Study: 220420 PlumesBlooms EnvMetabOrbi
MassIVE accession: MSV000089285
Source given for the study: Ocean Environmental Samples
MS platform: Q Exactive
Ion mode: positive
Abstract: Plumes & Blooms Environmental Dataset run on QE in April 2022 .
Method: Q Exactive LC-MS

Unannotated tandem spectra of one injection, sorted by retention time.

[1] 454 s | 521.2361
# peak_mz	RA %
93.0700	8
104.1071	9
105.0701	9
107.0855	8
133.0858	8
133.1016	9
135.0807	9
145.1016	9
184.0737	11
521.2353	100

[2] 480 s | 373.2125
# peak_mz	RA %
81.0702	100
91.0543	90
93.0699	83
95.0856	90
107.0859	93
119.0858	85
145.1015	77
197.1326	76
204.0661	88
355.1897	86

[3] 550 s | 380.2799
# peak_mz	RA %
91.0545	91
95.0856	93
107.0856	83
119.0855	100
145.1012	84
161.0964	81
169.1010	79
187.1118	92
205.1228	96
363.1795	99

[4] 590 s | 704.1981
# peak_mz	RA %
86.0966	17
104.1071	18
125.0000	8
184.0736	100
